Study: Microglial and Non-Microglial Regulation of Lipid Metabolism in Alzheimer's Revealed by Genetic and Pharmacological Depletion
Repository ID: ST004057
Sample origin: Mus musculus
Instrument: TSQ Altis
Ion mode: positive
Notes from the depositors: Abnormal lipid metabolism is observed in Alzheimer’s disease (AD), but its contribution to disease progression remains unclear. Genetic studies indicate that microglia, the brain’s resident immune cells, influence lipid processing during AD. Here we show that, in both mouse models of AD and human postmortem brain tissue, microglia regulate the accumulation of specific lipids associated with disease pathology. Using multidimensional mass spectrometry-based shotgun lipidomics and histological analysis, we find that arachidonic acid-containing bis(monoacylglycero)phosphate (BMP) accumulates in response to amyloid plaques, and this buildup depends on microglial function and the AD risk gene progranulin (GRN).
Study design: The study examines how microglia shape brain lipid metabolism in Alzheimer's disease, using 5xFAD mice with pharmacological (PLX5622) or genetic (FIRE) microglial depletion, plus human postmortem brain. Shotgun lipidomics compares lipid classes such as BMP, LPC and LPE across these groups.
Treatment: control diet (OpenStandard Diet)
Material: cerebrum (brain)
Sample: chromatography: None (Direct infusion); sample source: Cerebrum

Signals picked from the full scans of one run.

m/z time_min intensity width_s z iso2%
445.3 0.03 1.2e6 3 - -
446.3 0.03 1.0e6 3 - -
465.3 0.03 8.9e5 3 - -
371.2 0.04 9.8e5 3 - -
370.2 0.04 6.7e5 3 - -
372.2 0.04 4.9e5 3 - -
383.2 0.04 3.9e5 3 - -
374.5 0.04 6.0e4 6 - -
577.2 0.05 1.2e6 4 1 -
581.3 0.05 5.5e5 3 - -
246.1 0.05 5.4e5 3 - -
583.4 0.05 4.1e5 4 - -
582.4 0.05 3.6e5 4 - -
580.3 0.05 3.4e5 4 - -
584.4 0.05 2.7e5 3 - -
456.5 0.05 4.1e4 8 - -
491.3 0.07 9.6e5 3 1 -
490.3 0.07 6.7e5 4 - -
477.4 0.07 6.0e5 3 - -
478.3 0.07 5.6e5 3 - -
479.3 0.07 4.7e5 3 - -
562.8 0.07 6.2e4 4 - -
399.3 0.08 1.2e6 3 - -
400.3 0.08 1.1e6 4 - -
402.3 0.08 9.6e5 3 - -
403.2 0.08 5.5e5 3 - -
404.2 0.08 3.5e5 3 - -
437.2 0.09 1.8e6 3 - -
438.3 0.09 1.1e6 3 - -
439.3 0.09 8.7e5 3 1 -
436.4 0.09 3.9e5 3 - -
302.1 0.11 9.5e5 3 - -
300.2 0.11 6.8e5 3 - -
587.3 0.11 2.6e5 3 - -
586.5 0.11 2.0e5 3 - -
433.2 0.12 4.1e5 3 - -
590.7 0.12 1.1e5 8 - -
220.1 0.13 9.3e5 3 - -
592.4 0.15 3.0e5 3 - -
212.1 0.15 2.8e5 3 - -
